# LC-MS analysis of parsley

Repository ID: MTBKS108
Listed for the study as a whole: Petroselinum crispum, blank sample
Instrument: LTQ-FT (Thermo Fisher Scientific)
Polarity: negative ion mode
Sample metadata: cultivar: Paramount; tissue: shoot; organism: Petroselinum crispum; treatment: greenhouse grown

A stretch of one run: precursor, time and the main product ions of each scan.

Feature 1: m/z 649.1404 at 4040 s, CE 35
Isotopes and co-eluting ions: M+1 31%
<peaks>
605.1998 (rel. 9999)
</peaks>

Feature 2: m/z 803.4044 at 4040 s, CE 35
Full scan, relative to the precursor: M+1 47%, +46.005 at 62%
<peaks>
785.3505 (rel. 9999)
591.2040 (rel. 565)
</peaks>

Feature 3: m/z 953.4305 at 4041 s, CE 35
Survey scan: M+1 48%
<peaks>
867.2629 (rel. 9999)
894.5355 (rel. 3603)
835.5825 (rel. 2661)
893.4495 (rel. 2261)
807.5551 (rel. 1623)
834.7463 (rel. 983)
775.4824 (rel. 878)
865.4185 (rel. 649)
833.3471 (rel. 531)
806.8598 (rel. 529)
</peaks>

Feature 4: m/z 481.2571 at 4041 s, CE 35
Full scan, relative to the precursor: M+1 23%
<peaks>
244.9855 (rel. 9999)
253.1878 (rel. 1863)
153.0163 (rel. 1417)
227.0954 (rel. 442)
</peaks>

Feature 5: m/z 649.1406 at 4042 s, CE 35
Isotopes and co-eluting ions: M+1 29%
<peaks>
605.1843 (rel. 9999)
</peaks>

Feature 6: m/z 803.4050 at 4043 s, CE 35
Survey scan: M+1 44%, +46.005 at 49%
<peaks>
785.3085 (rel. 9999)
591.2944 (rel. 537)
609.1536 (rel. 505)
397.2206 (rel. 438)
</peaks>

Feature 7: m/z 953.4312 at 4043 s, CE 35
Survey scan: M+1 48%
<peaks>
867.3886 (rel. 9999)
835.4249 (rel. 3462)
894.4390 (rel. 3042)
893.6431 (rel. 2202)
807.2892 (rel. 2074)
866.4695 (rel. 1689)
834.5695 (rel. 701)
833.3864 (rel. 657)
775.3675 (rel. 528)
806.1410 (rel. 457)
</peaks>

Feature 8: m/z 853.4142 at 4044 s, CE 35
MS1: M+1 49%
<peaks>
766.3618 (rel. 9999)
490.2302 (rel. 3484)
809.2538 (rel. 3230)
792.4336 (rel. 1350)
621.3239 (rel. 1119)
835.3403 (rel. 910)
254.1833 (rel. 881)
722.2971 (rel. 729)
691.3418 (rel. 451)
472.3079 (rel. 441)
</peaks>

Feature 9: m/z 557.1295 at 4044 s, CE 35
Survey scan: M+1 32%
<peaks>
513.0191 (rel. 9999)
</peaks>

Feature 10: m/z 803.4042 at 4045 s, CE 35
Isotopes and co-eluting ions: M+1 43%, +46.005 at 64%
<peaks>
785.3624 (rel. 9999)
591.2634 (rel. 657)
397.2354 (rel. 442)
</peaks>

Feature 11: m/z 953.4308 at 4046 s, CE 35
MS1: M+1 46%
<peaks>
867.4683 (rel. 9999)
894.4435 (rel. 4807)
835.5230 (rel. 3349)
893.3759 (rel. 2541)
807.5777 (rel. 2479)
866.7237 (rel. 2198)
833.3787 (rel. 893)
775.4958 (rel. 796)
936.4433 (rel. 706)
834.6662 (rel. 693)
</peaks>

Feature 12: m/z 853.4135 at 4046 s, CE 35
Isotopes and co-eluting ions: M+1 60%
<peaks>
766.4026 (rel. 9999)
809.3667 (rel. 2556)
490.1924 (rel. 1395)
835.1741 (rel. 813)
254.2142 (rel. 684)
603.1719 (rel. 673)
577.3057 (rel. 464)
722.4029 (rel. 452)
</peaks>

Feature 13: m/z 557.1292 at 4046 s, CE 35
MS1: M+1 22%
<peaks>
513.0858 (rel. 9999)
</peaks>

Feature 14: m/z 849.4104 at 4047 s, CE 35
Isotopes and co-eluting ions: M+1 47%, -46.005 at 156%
<peaks>
832.4019 (rel. 9999)
805.8130 (rel. 3591)
518.2867 (rel. 3513)
790.3307 (rel. 2912)
475.5129 (rel. 2697)
822.7272 (rel. 2654)
812.9340 (rel. 2463)
577.9139 (rel. 2234)
818.4100 (rel. 1849)
788.2656 (rel. 1557)
</peaks>

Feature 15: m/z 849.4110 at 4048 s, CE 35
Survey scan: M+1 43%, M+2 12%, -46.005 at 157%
<peaks>
789.8527 (rel. 9999)
816.8358 (rel. 7182)
664.8066 (rel. 6518)
828.9938 (rel. 5878)
587.3255 (rel. 5629)
831.3039 (rel. 5380)
686.9614 (rel. 4858)
715.1353 (rel. 4794)
663.3688 (rel. 4550)
805.3303 (rel. 3989)
</peaks>

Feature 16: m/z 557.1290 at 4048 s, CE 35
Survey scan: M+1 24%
<peaks>
513.2184 (rel. 9999)
471.1998 (rel. 669)
349.1437 (rel. 457)
</peaks>

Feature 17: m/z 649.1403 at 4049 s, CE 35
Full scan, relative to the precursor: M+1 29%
<peaks>
606.3394 (rel. 9999)
604.2084 (rel. 1793)
631.5023 (rel. 633)
617.6840 (rel. 575)
</peaks>

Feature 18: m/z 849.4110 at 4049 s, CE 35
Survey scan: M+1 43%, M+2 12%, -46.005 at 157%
<peaks>
832.7134 (rel. 9999)
814.6630 (rel. 4521)
613.9831 (rel. 3676)
806.5266 (rel. 2895)
799.9081 (rel. 2851)
790.7316 (rel. 2314)
605.0851 (rel. 1971)
713.9576 (rel. 1946)
787.3754 (rel. 1821)
452.3461 (rel. 1738)
</peaks>

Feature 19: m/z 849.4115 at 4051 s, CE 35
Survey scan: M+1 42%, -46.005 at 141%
<peaks>
804.9822 (rel. 9999)
770.8401 (rel. 4958)
803.3269 (rel. 3994)
727.8682 (rel. 3786)
293.3500 (rel. 3501)
714.8165 (rel. 2788)
271.0683 (rel. 2785)
762.7444 (rel. 2629)
802.1935 (rel. 2578)
831.4565 (rel. 2578)
</peaks>

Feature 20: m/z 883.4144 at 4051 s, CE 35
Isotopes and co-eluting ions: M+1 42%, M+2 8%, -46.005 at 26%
<peaks>
839.3702 (rel. 9999)
865.1650 (rel. 9047)
656.5860 (rel. 4492)
796.2687 (rel. 4055)
417.4006 (rel. 3928)
569.2801 (rel. 3816)
509.3333 (rel. 3637)
766.8666 (rel. 3261)
836.8188 (rel. 3174)
521.3195 (rel. 2851)
</peaks>

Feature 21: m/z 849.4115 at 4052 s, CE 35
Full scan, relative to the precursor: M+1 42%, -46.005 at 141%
<peaks>
806.0396 (rel. 9999)
790.6180 (rel. 8520)
803.7715 (rel. 8002)
832.2222 (rel. 7577)
828.0396 (rel. 6762)
782.4124 (rel. 5571)
814.0234 (rel. 5019)
804.5679 (rel. 4519)
348.3278 (rel. 3266)
744.7661 (rel. 2983)
</peaks>

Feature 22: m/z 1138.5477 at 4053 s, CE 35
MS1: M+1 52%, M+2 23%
<peaks>
865.3452 (rel. 9999)
1120.4202 (rel. 9008)
1009.6533 (rel. 2367)
1102.4980 (rel. 1276)
1094.4104 (rel. 1202)
1009.0525 (rel. 1023)
1045.1904 (rel. 510)
965.3016 (rel. 452)
</peaks>

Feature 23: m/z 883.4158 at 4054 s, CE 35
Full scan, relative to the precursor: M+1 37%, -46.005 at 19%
<peaks>
839.7275 (rel. 9999)
839.1063 (rel. 6752)
570.2287 (rel. 4943)
864.7590 (rel. 4113)
765.5894 (rel. 3557)
797.1087 (rel. 3476)
796.2693 (rel. 3332)
721.2951 (rel. 3308)
417.1998 (rel. 3200)
716.1293 (rel. 3017)
</peaks>

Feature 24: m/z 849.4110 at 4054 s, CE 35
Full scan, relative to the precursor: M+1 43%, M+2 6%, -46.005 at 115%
<peaks>
805.3513 (rel. 9999)
811.0306 (rel. 4951)
786.9647 (rel. 3659)
803.2825 (rel. 3618)
631.4250 (rel. 3542)
587.4046 (rel. 2907)
821.1542 (rel. 2832)
817.2785 (rel. 2553)
730.4780 (rel. 2529)
513.3666 (rel. 2197)
</peaks>

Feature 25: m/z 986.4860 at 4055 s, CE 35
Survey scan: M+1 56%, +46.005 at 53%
<peaks>
306.1297 (rel. 9999)
968.0463 (rel. 4072)
899.3027 (rel. 3584)
924.2167 (rel. 1966)
968.7500 (rel. 909)
822.4597 (rel. 607)
757.8441 (rel. 583)
924.9531 (rel. 578)
911.3247 (rel. 562)
288.0510 (rel. 488)
</peaks>

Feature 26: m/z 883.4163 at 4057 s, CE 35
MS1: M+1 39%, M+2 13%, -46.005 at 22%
<peaks>
864.3388 (rel. 9999)
839.3122 (rel. 7280)
734.4095 (rel. 2302)
869.0967 (rel. 2265)
797.2484 (rel. 2018)
853.7914 (rel. 1943)
659.5212 (rel. 1643)
546.1367 (rel. 1588)
605.3348 (rel. 1350)
747.5317 (rel. 1233)
</peaks>

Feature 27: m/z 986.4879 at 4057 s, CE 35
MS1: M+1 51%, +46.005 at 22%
<peaks>
306.0641 (rel. 9999)
968.2493 (rel. 2927)
924.4202 (rel. 940)
899.3899 (rel. 859)
287.7881 (rel. 600)
</peaks>

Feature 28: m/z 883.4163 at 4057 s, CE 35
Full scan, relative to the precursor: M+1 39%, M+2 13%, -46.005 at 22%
<peaks>
865.8991 (rel. 9999)
840.4665 (rel. 8300)
821.1068 (rel. 5790)
293.2171 (rel. 5776)
708.2018 (rel. 5053)
824.2727 (rel. 4375)
701.8457 (rel. 4248)
621.4922 (rel. 4004)
484.1584 (rel. 3884)
540.9597 (rel. 3693)
</peaks>

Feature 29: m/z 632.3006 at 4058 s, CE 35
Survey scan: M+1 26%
<peaks>
272.1879 (rel. 9999)
254.1324 (rel. 2473)
359.3541 (rel. 1993)
210.1190 (rel. 528)
</peaks>

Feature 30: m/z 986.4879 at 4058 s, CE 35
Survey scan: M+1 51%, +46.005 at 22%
<peaks>
306.1118 (rel. 9999)
307.1595 (rel. 2678)
969.2157 (rel. 1810)
925.2402 (rel. 1028)
</peaks>

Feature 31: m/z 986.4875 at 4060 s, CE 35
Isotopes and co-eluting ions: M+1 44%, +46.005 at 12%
<peaks>
306.1247 (rel. 9999)
968.3857 (rel. 2829)
924.3833 (rel. 2193)
</peaks>

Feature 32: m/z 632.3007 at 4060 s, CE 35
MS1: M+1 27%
<peaks>
272.1663 (rel. 9999)
359.3406 (rel. 2654)
254.1060 (rel. 1880)
</peaks>

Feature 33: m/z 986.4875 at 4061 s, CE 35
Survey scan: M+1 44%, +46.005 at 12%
<peaks>
306.1112 (rel. 9999)
307.1332 (rel. 3842)
969.2224 (rel. 2242)
287.9986 (rel. 607)
925.4335 (rel. 510)
943.0784 (rel. 491)
</peaks>

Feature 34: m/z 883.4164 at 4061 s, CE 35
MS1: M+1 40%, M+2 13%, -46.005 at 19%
<peaks>
866.3601 (rel. 9999)
583.2013 (rel. 8969)
848.3377 (rel. 8573)
601.8794 (rel. 6840)
842.6432 (rel. 5688)
840.2079 (rel. 4519)
864.2003 (rel. 4292)
366.2697 (rel. 3608)
838.1913 (rel. 3300)
797.7401 (rel. 3281)
</peaks>

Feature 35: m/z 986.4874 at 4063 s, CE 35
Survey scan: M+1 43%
<peaks>
306.1033 (rel. 9999)
307.0984 (rel. 8422)
969.3613 (rel. 4519)
925.4692 (rel. 2148)
288.2343 (rel. 766)
</peaks>

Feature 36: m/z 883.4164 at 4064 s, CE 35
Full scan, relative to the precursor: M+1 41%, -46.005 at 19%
<peaks>
866.3469 (rel. 9999)
840.3568 (rel. 8339)
797.0910 (rel. 5663)
863.6940 (rel. 3650)
766.1924 (rel. 2478)
737.6666 (rel. 2278)
329.3811 (rel. 2010)
848.4867 (rel. 1898)
736.9578 (rel. 1776)
837.9830 (rel. 1664)
</peaks>

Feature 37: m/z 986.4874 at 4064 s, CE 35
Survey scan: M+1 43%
<peaks>
306.1761 (rel. 9999)
307.2393 (rel. 5458)
970.2524 (rel. 5146)
308.1925 (rel. 4934)
926.3807 (rel. 4282)
880.9056 (rel. 1603)
288.1898 (rel. 1000)
380.1177 (rel. 994)
502.0955 (rel. 640)
924.4672 (rel. 611)
</peaks>

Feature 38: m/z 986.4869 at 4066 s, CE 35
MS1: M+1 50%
<peaks>
306.1691 (rel. 9999)
308.2157 (rel. 4787)
926.4468 (rel. 3869)
970.2382 (rel. 3798)
307.1991 (rel. 3401)
288.0797 (rel. 1450)
955.8982 (rel. 667)
741.9966 (rel. 524)
549.4791 (rel. 469)
573.1301 (rel. 465)
</peaks>

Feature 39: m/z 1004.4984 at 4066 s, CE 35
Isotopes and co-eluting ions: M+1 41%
<peaks>
740.7257 (rel. 9999)
917.3208 (rel. 9677)
881.9865 (rel. 9325)
974.1194 (rel. 8285)
852.1326 (rel. 7133)
543.4393 (rel. 5834)
986.1364 (rel. 4882)
608.2156 (rel. 4018)
318.9111 (rel. 3764)
944.8955 (rel. 3462)
</peaks>

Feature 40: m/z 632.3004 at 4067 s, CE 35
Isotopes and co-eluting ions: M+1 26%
<peaks>
272.1535 (rel. 9999)
273.1622 (rel. 4875)
254.1108 (rel. 2329)
605.2122 (rel. 2239)
587.0386 (rel. 1200)
255.2523 (rel. 980)
359.1898 (rel. 815)
615.3315 (rel. 694)
210.1818 (rel. 651)
305.8964 (rel. 424)
</peaks>

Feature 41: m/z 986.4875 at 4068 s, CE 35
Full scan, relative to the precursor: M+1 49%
<peaks>
306.1196 (rel. 9999)
308.1590 (rel. 7778)
307.0568 (rel. 6738)
969.6289 (rel. 3308)
970.4493 (rel. 2524)
971.7544 (rel. 1688)
289.0976 (rel. 1257)
288.0259 (rel. 1071)
926.3595 (rel. 964)
286.0499 (rel. 720)
</peaks>

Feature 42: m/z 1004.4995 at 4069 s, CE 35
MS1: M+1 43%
<peaks>
933.7581 (rel. 9999)
550.1710 (rel. 8139)
960.7328 (rel. 8114)
379.1491 (rel. 6830)
636.2758 (rel. 6049)
958.6383 (rel. 5746)
883.6379 (rel. 5078)
972.4860 (rel. 3967)
611.2388 (rel. 2934)
982.2292 (rel. 2856)
</peaks>

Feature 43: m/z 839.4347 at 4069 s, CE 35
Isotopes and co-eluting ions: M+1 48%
<peaks>
502.2222 (rel. 9999)
284.2560 (rel. 8188)
520.2584 (rel. 3523)
752.2347 (rel. 3462)
607.2836 (rel. 2365)
266.2258 (rel. 1725)
249.1776 (rel. 1352)
253.0979 (rel. 1276)
731.0480 (rel. 702)
560.4391 (rel. 431)
</peaks>

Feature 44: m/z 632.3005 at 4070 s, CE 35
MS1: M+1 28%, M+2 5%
<peaks>
272.0863 (rel. 9999)
273.1932 (rel. 3972)
254.1012 (rel. 2306)
360.2490 (rel. 2268)
605.1507 (rel. 1402)
359.2308 (rel. 1356)
587.2803 (rel. 972)
615.2409 (rel. 785)
254.9320 (rel. 727)
545.1476 (rel. 606)
</peaks>

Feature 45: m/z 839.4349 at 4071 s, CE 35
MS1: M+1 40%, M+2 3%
<peaks>
502.1786 (rel. 9999)
284.1711 (rel. 8700)
520.2657 (rel. 4887)
752.2252 (rel. 4326)
253.1850 (rel. 2012)
266.1624 (rel. 1957)
607.2921 (rel. 1929)
730.9822 (rel. 1018)
249.1801 (rel. 900)
589.1784 (rel. 596)
</peaks>

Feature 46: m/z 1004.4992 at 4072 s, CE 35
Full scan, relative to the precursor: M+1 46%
<peaks>
960.4728 (rel. 9999)
674.2406 (rel. 7016)
841.2710 (rel. 6093)
976.6150 (rel. 5956)
306.3741 (rel. 3974)
716.4668 (rel. 3191)
917.6240 (rel. 3139)
589.4745 (rel. 2663)
957.7052 (rel. 2356)
942.1031 (rel. 2187)
</peaks>

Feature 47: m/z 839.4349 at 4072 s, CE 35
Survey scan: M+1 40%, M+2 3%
<peaks>
503.2457 (rel. 9999)
284.1461 (rel. 6728)
502.3482 (rel. 6567)
521.3400 (rel. 4145)
285.2153 (rel. 3650)
752.9575 (rel. 2927)
608.3870 (rel. 2302)
520.1941 (rel. 1897)
753.7050 (rel. 1835)
266.1104 (rel. 1634)
</peaks>

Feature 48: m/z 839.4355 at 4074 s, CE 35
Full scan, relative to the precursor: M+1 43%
<peaks>
502.3116 (rel. 9999)
284.0754 (rel. 6742)
520.2779 (rel. 4167)
752.4297 (rel. 3657)
607.3287 (rel. 1793)
252.9793 (rel. 1561)
265.9973 (rel. 1333)
730.8362 (rel. 842)
484.2794 (rel. 618)
516.2843 (rel. 615)
</peaks>

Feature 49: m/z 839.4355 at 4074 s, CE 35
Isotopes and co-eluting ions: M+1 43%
<peaks>
284.0954 (rel. 9999)
503.3075 (rel. 9838)
502.2549 (rel. 6415)
521.2687 (rel. 5122)
753.4163 (rel. 3574)
285.1661 (rel. 2668)
608.4258 (rel. 2429)
253.0646 (rel. 1958)
520.2957 (rel. 1876)
795.0743 (rel. 1669)
</peaks>

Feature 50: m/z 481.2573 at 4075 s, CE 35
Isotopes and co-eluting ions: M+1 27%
<peaks>
245.0595 (rel. 9999)
253.2639 (rel. 2031)
153.0091 (rel. 1227)
227.0283 (rel. 413)
331.2166 (rel. 404)
</peaks>

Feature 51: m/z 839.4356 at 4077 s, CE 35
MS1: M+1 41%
<peaks>
503.2288 (rel. 9999)
284.1963 (rel. 6699)
502.1460 (rel. 5771)
285.1752 (rel. 3911)
752.9692 (rel. 3073)
607.3951 (rel. 2502)
253.1075 (rel. 2496)
608.4539 (rel. 2107)
520.2750 (rel. 2053)
521.3354 (rel. 1711)
</peaks>

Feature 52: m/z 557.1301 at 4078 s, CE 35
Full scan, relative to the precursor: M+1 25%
<peaks>
513.1010 (rel. 9999)
</peaks>

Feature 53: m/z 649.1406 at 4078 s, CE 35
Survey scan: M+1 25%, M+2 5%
<peaks>
606.2816 (rel. 9999)
604.2327 (rel. 2024)
605.1561 (rel. 2023)
631.5695 (rel. 565)
403.9820 (rel. 521)
470.3775 (rel. 464)
576.5158 (rel. 434)
494.2036 (rel. 434)
582.4451 (rel. 408)
</peaks>

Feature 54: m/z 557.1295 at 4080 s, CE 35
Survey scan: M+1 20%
<peaks>
513.0984 (rel. 9999)
</peaks>

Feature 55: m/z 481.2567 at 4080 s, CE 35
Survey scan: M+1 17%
<peaks>
245.1125 (rel. 9999)
253.1411 (rel. 1992)
153.0550 (rel. 1555)
463.2773 (rel. 1102)
280.9104 (rel. 747)
227.0283 (rel. 579)
331.0869 (rel. 462)
</peaks>

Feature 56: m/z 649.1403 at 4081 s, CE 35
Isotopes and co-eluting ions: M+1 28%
<peaks>
606.1714 (rel. 9999)
604.3431 (rel. 2413)
588.1788 (rel. 906)
632.3759 (rel. 851)
359.4130 (rel. 721)
603.5811 (rel. 715)
587.4529 (rel. 514)
613.9857 (rel. 449)
</peaks>

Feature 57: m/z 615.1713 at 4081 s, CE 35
<peaks>
471.2758 (rel. 9999)
469.3005 (rel. 8647)
427.2538 (rel. 4072)
597.3630 (rel. 3532)
451.2020 (rel. 3154)
571.1876 (rel. 2966)
509.2068 (rel. 2710)
513.1469 (rel. 2129)
307.1037 (rel. 1594)
425.3002 (rel. 1221)
</peaks>

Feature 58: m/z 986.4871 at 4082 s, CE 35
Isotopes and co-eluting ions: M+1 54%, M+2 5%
<peaks>
306.1824 (rel. 9999)
968.2676 (rel. 2627)
924.5219 (rel. 1684)
921.4528 (rel. 525)
288.2250 (rel. 509)
563.2831 (rel. 420)
</peaks>

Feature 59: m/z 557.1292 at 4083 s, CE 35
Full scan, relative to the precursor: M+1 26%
<peaks>
513.2110 (rel. 9999)
</peaks>

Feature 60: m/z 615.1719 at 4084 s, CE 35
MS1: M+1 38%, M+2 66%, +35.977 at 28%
<peaks>
471.1779 (rel. 9999)
469.1774 (rel. 8349)
427.1457 (rel. 5014)
512.9453 (rel. 4672)
451.2916 (rel. 2883)
597.2574 (rel. 2403)
307.1210 (rel. 1525)
553.3307 (rel. 1099)
509.2845 (rel. 1054)
596.4075 (rel. 995)
</peaks>

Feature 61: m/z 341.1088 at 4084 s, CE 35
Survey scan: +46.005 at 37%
<peaks>
178.9680 (rel. 9999)
323.2035 (rel. 8402)
325.3749 (rel. 4484)
297.2624 (rel. 4382)
160.9076 (rel. 1799)
118.8951 (rel. 1676)
113.0346 (rel. 1415)
235.2628 (rel. 1294)
183.0325 (rel. 1243)
326.2119 (rel. 1156)
</peaks>

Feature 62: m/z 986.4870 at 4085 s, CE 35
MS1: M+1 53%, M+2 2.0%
<peaks>
306.1140 (rel. 9999)
924.4183 (rel. 3027)
968.3715 (rel. 2109)
288.2704 (rel. 1182)
948.7397 (rel. 778)
</peaks>

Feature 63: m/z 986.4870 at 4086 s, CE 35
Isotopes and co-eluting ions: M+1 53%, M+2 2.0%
<peaks>
306.0776 (rel. 9999)
969.3793 (rel. 3310)
925.6635 (rel. 1719)
933.5236 (rel. 1665)
965.2513 (rel. 1103)
941.0271 (rel. 871)
793.3663 (rel. 829)
656.6172 (rel. 579)
685.4811 (rel. 539)
909.4581 (rel. 539)
</peaks>

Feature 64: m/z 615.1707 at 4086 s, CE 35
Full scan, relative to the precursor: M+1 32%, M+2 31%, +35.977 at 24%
<peaks>
469.1751 (rel. 9999)
471.2541 (rel. 8568)
451.2830 (rel. 3261)
427.2535 (rel. 2356)
597.0692 (rel. 2241)
425.0301 (rel. 1941)
307.2679 (rel. 1291)
513.1132 (rel. 1152)
555.1779 (rel. 1088)
569.4072 (rel. 961)
</peaks>

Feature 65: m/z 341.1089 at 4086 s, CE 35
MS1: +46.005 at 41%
<peaks>
179.0788 (rel. 9999)
323.3120 (rel. 8481)
113.0796 (rel. 4531)
297.2766 (rel. 3801)
325.1700 (rel. 3261)
279.1308 (rel. 1860)
161.1119 (rel. 1549)
294.8971 (rel. 1531)
119.0498 (rel. 1208)
183.1244 (rel. 1034)
</peaks>

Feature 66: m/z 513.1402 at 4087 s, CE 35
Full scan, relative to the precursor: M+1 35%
<peaks>
349.1509 (rel. 9999)
162.9939 (rel. 6742)
469.1190 (rel. 4345)
467.0339 (rel. 2254)
495.1675 (rel. 1908)
357.1907 (rel. 1265)
453.0410 (rel. 828)
338.2933 (rel. 818)
455.4287 (rel. 740)
493.0588 (rel. 640)
</peaks>

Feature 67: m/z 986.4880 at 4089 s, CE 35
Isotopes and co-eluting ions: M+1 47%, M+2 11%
<peaks>
306.1052 (rel. 9999)
968.2502 (rel. 2768)
780.0829 (rel. 947)
924.6870 (rel. 752)
876.2550 (rel. 709)
687.1498 (rel. 690)
645.2642 (rel. 627)
914.6335 (rel. 582)
950.3960 (rel. 577)
292.0342 (rel. 520)
</peaks>

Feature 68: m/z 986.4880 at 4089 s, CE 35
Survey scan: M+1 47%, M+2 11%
<peaks>
306.0264 (rel. 9999)
925.3331 (rel. 3984)
941.2867 (rel. 1634)
951.0809 (rel. 1489)
969.4397 (rel. 1216)
289.1189 (rel. 770)
473.3874 (rel. 750)
307.1515 (rel. 573)
899.1920 (rel. 448)
</peaks>

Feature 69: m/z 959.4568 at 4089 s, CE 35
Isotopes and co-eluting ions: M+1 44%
<peaks>
872.3167 (rel. 9999)
360.3032 (rel. 4609)
596.1584 (rel. 3340)
915.1733 (rel. 3340)
828.2112 (rel. 3152)
720.4378 (rel. 1986)
578.2214 (rel. 1741)
898.3765 (rel. 1617)
941.3676 (rel. 1561)
502.2834 (rel. 1179)
</peaks>

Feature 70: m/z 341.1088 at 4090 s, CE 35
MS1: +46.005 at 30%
<peaks>
178.9723 (rel. 9999)
323.3560 (rel. 5849)
297.0303 (rel. 4467)
235.1122 (rel. 1996)
112.9315 (rel. 1913)
143.0215 (rel. 1750)
325.2581 (rel. 1498)
295.2595 (rel. 1169)
279.2720 (rel. 1094)
281.2899 (rel. 969)
</peaks>

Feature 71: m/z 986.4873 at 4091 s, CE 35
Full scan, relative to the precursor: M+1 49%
<peaks>
306.1894 (rel. 9999)
968.7775 (rel. 3601)
943.5505 (rel. 1855)
940.2266 (rel. 1490)
795.4249 (rel. 1432)
850.3481 (rel. 1111)
900.1782 (rel. 1006)
587.1333 (rel. 886)
673.2466 (rel. 853)
925.3781 (rel. 734)
</peaks>

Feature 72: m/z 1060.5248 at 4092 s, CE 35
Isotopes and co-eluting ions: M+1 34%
<peaks>
1042.3593 (rel. 9999)
998.1305 (rel. 7197)
1013.8339 (rel. 5854)
931.4420 (rel. 5366)
1024.4338 (rel. 3510)
1014.9944 (rel. 2181)
751.3235 (rel. 2165)
667.1665 (rel. 1201)
768.9420 (rel. 984)
933.1626 (rel. 969)
</peaks>

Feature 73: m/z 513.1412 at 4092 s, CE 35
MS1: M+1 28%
<peaks>
349.1135 (rel. 9999)
163.0344 (rel. 5068)
469.2759 (rel. 4436)
467.2221 (rel. 1877)
495.1271 (rel. 1315)
425.1272 (rel. 874)
493.1944 (rel. 713)
293.1177 (rel. 598)
487.6818 (rel. 540)
381.6976 (rel. 501)
</peaks>

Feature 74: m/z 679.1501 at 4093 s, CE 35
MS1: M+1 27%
<peaks>
635.1447 (rel. 9999)
</peaks>

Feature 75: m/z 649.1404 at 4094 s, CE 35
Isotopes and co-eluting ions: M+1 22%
<peaks>
605.1865 (rel. 9999)
</peaks>

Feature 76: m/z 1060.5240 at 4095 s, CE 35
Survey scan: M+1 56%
<peaks>
998.2385 (rel. 9999)
1042.3138 (rel. 9804)
1024.3149 (rel. 7651)
1013.7037 (rel. 5502)
869.2980 (rel. 3091)
895.5945 (rel. 2932)
931.1305 (rel. 2866)
980.3518 (rel. 2754)
903.9429 (rel. 2422)
306.1146 (rel. 2173)
</peaks>

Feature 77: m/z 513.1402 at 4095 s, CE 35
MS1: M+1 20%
<peaks>
349.0843 (rel. 9999)
163.0018 (rel. 3706)
469.1787 (rel. 2766)
466.9418 (rel. 1058)
425.0402 (rel. 861)
495.2831 (rel. 760)
409.3171 (rel. 628)
450.4326 (rel. 557)
493.2571 (rel. 527)
367.3464 (rel. 502)
</peaks>

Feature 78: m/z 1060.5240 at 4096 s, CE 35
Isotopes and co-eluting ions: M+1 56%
<peaks>
1014.7876 (rel. 9999)
1043.3494 (rel. 9447)
999.3724 (rel. 5234)
1025.2391 (rel. 2785)
981.3960 (rel. 2272)
896.6101 (rel. 1792)
306.1998 (rel. 1517)
307.1119 (rel. 1489)
668.9164 (rel. 1205)
1013.8953 (rel. 1012)
</peaks>

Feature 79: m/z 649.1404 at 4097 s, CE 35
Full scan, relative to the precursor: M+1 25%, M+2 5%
<peaks>
605.1796 (rel. 9999)
</peaks>

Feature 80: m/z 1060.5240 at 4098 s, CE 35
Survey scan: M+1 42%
<peaks>
998.4257 (rel. 9999)
1042.3081 (rel. 9140)
306.0347 (rel. 2732)
1024.1305 (rel. 2392)
980.3203 (rel. 2077)
931.6614 (rel. 1975)
725.4768 (rel. 1406)
1013.8984 (rel. 1394)
374.1614 (rel. 1162)
1039.5769 (rel. 1109)
</peaks>

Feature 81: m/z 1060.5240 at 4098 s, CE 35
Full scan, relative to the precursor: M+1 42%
<peaks>
1043.4213 (rel. 9999)
999.5757 (rel. 7118)
1014.7814 (rel. 6484)
1015.9550 (rel. 5014)
374.0227 (rel. 4370)
1025.1188 (rel. 4245)
981.2732 (rel. 4177)
1029.6150 (rel. 3942)
306.2250 (rel. 3713)
932.3994 (rel. 3100)
</peaks>

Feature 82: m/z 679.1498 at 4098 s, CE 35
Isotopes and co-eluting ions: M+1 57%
<peaks>
635.2028 (rel. 9999)
634.5617 (rel. 493)
661.5461 (rel. 464)
</peaks>

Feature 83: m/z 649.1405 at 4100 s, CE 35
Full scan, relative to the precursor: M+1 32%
<peaks>
605.1821 (rel. 9999)
</peaks>

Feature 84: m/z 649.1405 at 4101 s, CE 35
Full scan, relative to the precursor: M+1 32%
<peaks>
606.2072 (rel. 9999)
604.5207 (rel. 998)
480.3362 (rel. 856)
603.4406 (rel. 750)
622.1303 (rel. 531)
531.2880 (rel. 445)
</peaks>

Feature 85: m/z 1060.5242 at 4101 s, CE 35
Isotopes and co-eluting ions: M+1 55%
<peaks>
999.3408 (rel. 9999)
306.0794 (rel. 6201)
1025.4583 (rel. 4475)
1043.3044 (rel. 3813)
1015.0269 (rel. 3454)
1017.4442 (rel. 3418)
1039.1228 (rel. 2964)
1007.4928 (rel. 1921)
1024.7278 (rel. 1664)
741.4665 (rel. 1318)
</peaks>

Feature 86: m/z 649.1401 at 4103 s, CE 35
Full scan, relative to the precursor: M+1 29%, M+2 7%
<peaks>
606.1852 (rel. 9999)
632.0806 (rel. 712)
373.0980 (rel. 568)
616.7563 (rel. 536)
</peaks>

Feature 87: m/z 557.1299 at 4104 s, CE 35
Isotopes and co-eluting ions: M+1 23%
<peaks>
513.1436 (rel. 9999)
</peaks>

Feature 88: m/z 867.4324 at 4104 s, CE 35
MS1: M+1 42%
<peaks>
780.3405 (rel. 9999)
736.3814 (rel. 1983)
504.4012 (rel. 1633)
849.3943 (rel. 1415)
806.3714 (rel. 1240)
823.4672 (rel. 937)
268.1434 (rel. 884)
635.3907 (rel. 677)
705.0809 (rel. 647)
617.1724 (rel. 574)
</peaks>

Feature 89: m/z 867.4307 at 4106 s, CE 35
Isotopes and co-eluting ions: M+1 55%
<peaks>
780.3959 (rel. 9999)
504.3184 (rel. 2431)
736.3664 (rel. 2182)
268.1232 (rel. 1697)
823.3514 (rel. 1313)
806.4660 (rel. 1310)
849.2998 (rel. 1302)
635.3499 (rel. 695)
486.2975 (rel. 575)
762.4312 (rel. 547)
</peaks>

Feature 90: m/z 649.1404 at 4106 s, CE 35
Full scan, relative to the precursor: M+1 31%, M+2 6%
<peaks>
606.2915 (rel. 9999)
604.1950 (rel. 1102)
632.3126 (rel. 887)
605.1916 (rel. 713)
618.3775 (rel. 595)
587.2840 (rel. 537)
633.8901 (rel. 526)
631.2597 (rel. 440)
</peaks>

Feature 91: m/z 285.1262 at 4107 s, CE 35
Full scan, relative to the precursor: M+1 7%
<peaks>
267.1066 (rel. 9999)
241.1253 (rel. 7026)
269.2086 (rel. 2483)
223.1700 (rel. 998)
239.1732 (rel. 958)
153.0665 (rel. 805)
221.2520 (rel. 471)
</peaks>

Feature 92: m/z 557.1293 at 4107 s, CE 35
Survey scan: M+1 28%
<peaks>
513.1830 (rel. 9999)
539.3825 (rel. 631)
471.1993 (rel. 508)
</peaks>

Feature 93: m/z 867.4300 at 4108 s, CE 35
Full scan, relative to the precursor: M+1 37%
<peaks>
780.3693 (rel. 9999)
504.2861 (rel. 2386)
736.4042 (rel. 2336)
823.2932 (rel. 1766)
806.5129 (rel. 1288)
268.1519 (rel. 950)
849.4839 (rel. 900)
762.3824 (rel. 629)
635.2737 (rel. 471)
</peaks>

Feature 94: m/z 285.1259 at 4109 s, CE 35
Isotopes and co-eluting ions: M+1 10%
<peaks>
267.1169 (rel. 9999)
241.2444 (rel. 6225)
269.0965 (rel. 2832)
223.1658 (rel. 1276)
257.0186 (rel. 975)
239.2243 (rel. 450)
141.0310 (rel. 410)
249.2196 (rel. 410)
</peaks>

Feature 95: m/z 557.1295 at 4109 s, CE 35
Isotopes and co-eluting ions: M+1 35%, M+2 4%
<peaks>
513.1439 (rel. 9999)
471.2119 (rel. 426)
</peaks>

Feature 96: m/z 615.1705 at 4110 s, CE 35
<peaks>
469.0971 (rel. 9999)
471.2303 (rel. 7885)
427.3447 (rel. 6367)
579.4337 (rel. 3689)
597.4932 (rel. 3469)
307.1276 (rel. 3134)
553.2649 (rel. 2600)
513.2285 (rel. 2585)
509.2634 (rel. 2284)
596.3694 (rel. 2241)
</peaks>

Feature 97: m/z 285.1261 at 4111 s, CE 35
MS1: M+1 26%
<peaks>
267.0819 (rel. 9999)
241.1294 (rel. 6279)
268.9528 (rel. 2644)
257.1678 (rel. 838)
248.9719 (rel. 806)
239.2367 (rel. 549)
153.0669 (rel. 462)
</peaks>

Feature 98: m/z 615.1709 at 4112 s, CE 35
<peaks>
469.1949 (rel. 9999)
471.1899 (rel. 8349)
597.2249 (rel. 4502)
553.1821 (rel. 4301)
427.0966 (rel. 3459)
571.0903 (rel. 3459)
579.2676 (rel. 2539)
513.3101 (rel. 2108)
509.1475 (rel. 1921)
451.0868 (rel. 1495)
</peaks>

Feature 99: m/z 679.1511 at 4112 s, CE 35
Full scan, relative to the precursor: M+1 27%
<peaks>
635.2220 (rel. 9999)
563.3035 (rel. 597)
661.3590 (rel. 540)
633.1055 (rel. 485)
660.5402 (rel. 456)
</peaks>

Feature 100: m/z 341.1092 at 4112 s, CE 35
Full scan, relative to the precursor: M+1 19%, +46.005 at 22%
<peaks>
179.0039 (rel. 9999)
323.2083 (rel. 4279)
325.3294 (rel. 3596)
297.2316 (rel. 2304)
113.0678 (rel. 2165)
294.9946 (rel. 1404)
279.2884 (rel. 1246)
182.9184 (rel. 1111)
142.9838 (rel. 1040)
235.1363 (rel. 984)
</peaks>

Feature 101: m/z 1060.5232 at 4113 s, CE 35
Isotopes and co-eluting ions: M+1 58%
<peaks>
1044.5103 (rel. 9999)
306.1680 (rel. 8940)
1026.2571 (rel. 6601)
1000.4236 (rel. 3222)
975.3779 (rel. 3117)
382.1758 (rel. 2700)
1015.9668 (rel. 2254)
1018.5963 (rel. 1232)
307.2267 (rel. 1225)
308.2281 (rel. 1170)
</peaks>

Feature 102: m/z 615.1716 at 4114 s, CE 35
<peaks>
469.1433 (rel. 9999)
471.2172 (rel. 7987)
427.2610 (rel. 4126)
513.1099 (rel. 2607)
451.1641 (rel. 2588)
597.2869 (rel. 1907)
579.2711 (rel. 1559)
509.2499 (rel. 1262)
553.0257 (rel. 1242)
571.3765 (rel. 1114)
</peaks>

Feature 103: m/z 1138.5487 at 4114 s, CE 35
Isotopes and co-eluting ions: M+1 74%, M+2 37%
<peaks>
865.5059 (rel. 9999)
1120.4205 (rel. 6069)
1009.4875 (rel. 4392)
1045.3835 (rel. 1368)
847.3667 (rel. 1206)
1094.4443 (rel. 808)
1076.5225 (rel. 637)
</peaks>

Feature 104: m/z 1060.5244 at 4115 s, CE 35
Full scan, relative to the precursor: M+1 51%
<peaks>
1015.5997 (rel. 9999)
1000.5775 (rel. 5527)
1044.2434 (rel. 5229)
1026.3651 (rel. 4553)
1016.9941 (rel. 3850)
915.3162 (rel. 2915)
731.1158 (rel. 2812)
789.2577 (rel. 2668)
961.4336 (rel. 2287)
658.4257 (rel. 2131)
</peaks>

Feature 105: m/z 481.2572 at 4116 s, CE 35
<peaks>
245.0039 (rel. 9999)
253.3197 (rel. 1961)
152.9478 (rel. 1660)
281.0073 (rel. 951)
435.2295 (rel. 755)
168.9319 (rel. 734)
472.0024 (rel. 677)
227.0371 (rel. 621)
463.4029 (rel. 547)
</peaks>

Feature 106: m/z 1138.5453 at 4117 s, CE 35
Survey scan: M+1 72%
<peaks>
865.4821 (rel. 9999)
1120.3557 (rel. 8515)
1009.4326 (rel. 4711)
1121.2343 (rel. 729)
1094.4122 (rel. 663)
1076.3728 (rel. 570)
1045.3553 (rel. 567)
</peaks>

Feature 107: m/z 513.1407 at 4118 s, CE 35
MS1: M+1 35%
<peaks>
349.1396 (rel. 9999)
163.0729 (rel. 3535)
469.0865 (rel. 3005)
467.1113 (rel. 1701)
495.4558 (rel. 1338)
367.1888 (rel. 806)
341.3318 (rel. 586)
471.3854 (rel. 548)
325.0037 (rel. 521)
425.0249 (rel. 465)
</peaks>

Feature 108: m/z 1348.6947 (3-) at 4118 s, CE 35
<peaks>
1208.6155 (rel. 9999)
1326.8345 (rel. 6728)
1406.7826 (rel. 5541)
965.9272 (rel. 2717)
1330.3472 (rel. 2064)
</peaks>

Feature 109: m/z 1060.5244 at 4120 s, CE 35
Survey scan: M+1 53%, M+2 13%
<peaks>
1042.3755 (rel. 9999)
306.0551 (rel. 7758)
1024.4768 (rel. 6259)
998.4163 (rel. 5786)
1014.3145 (rel. 3112)
1013.5167 (rel. 1931)
980.5630 (rel. 1556)
787.2485 (rel. 1324)
913.1058 (rel. 1001)
973.6603 (rel. 846)
</peaks>

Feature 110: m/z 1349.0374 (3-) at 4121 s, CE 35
<peaks>
1333.8301 (rel. 9999)
1159.2542 (rel. 6923)
808.5554 (rel. 5781)
1272.8713 (rel. 5512)
1304.7380 (rel. 4387)
1316.6639 (rel. 3488)
471.3612 (rel. 2922)
1318.3260 (rel. 1820)
</peaks>

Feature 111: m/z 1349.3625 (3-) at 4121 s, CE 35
<peaks>
1268.2463 (rel. 9999)
1309.3282 (rel. 6894)
1325.0332 (rel. 4626)
</peaks>

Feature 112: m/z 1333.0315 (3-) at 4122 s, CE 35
<peaks>
1308.8040 (rel. 9999)
1304.0641 (rel. 2120)
1312.8528 (rel. 1555)
1298.6677 (rel. 1332)
1294.0708 (rel. 1120)
1318.7064 (rel. 918)
1313.6289 (rel. 682)
1302.4324 (rel. 563)
1284.2367 (rel. 532)
</peaks>

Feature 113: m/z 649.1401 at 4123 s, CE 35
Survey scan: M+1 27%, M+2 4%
<peaks>
605.1406 (rel. 9999)
</peaks>

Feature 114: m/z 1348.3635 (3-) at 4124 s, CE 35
<peaks>
1276.6669 (rel. 9999)
</peaks>

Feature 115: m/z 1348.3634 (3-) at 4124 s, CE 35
<peaks>
1303.1609 (rel. 9999)
1330.3577 (rel. 8031)
1242.7919 (rel. 7861)
927.5243 (rel. 2837)
</peaks>

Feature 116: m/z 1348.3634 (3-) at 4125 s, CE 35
<peaks>
1204.6921 (rel. 9999)
</peaks>

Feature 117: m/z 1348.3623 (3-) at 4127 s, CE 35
<peaks>
1304.4019 (rel. 9999)
942.5594 (rel. 7685)
1166.4871 (rel. 6176)
693.4723 (rel. 3698)
1242.0248 (rel. 3300)
1305.4741 (rel. 2773)
1171.5991 (rel. 2167)
</peaks>

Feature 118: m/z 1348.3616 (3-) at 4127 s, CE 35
<peaks>
1369.4219 (rel. 9999)
1261.1047 (rel. 5590)
1272.6833 (rel. 4174)
1327.2463 (rel. 4174)
1305.1804 (rel. 3867)
684.2075 (rel. 2934)
1205.1067 (rel. 2636)
</peaks>
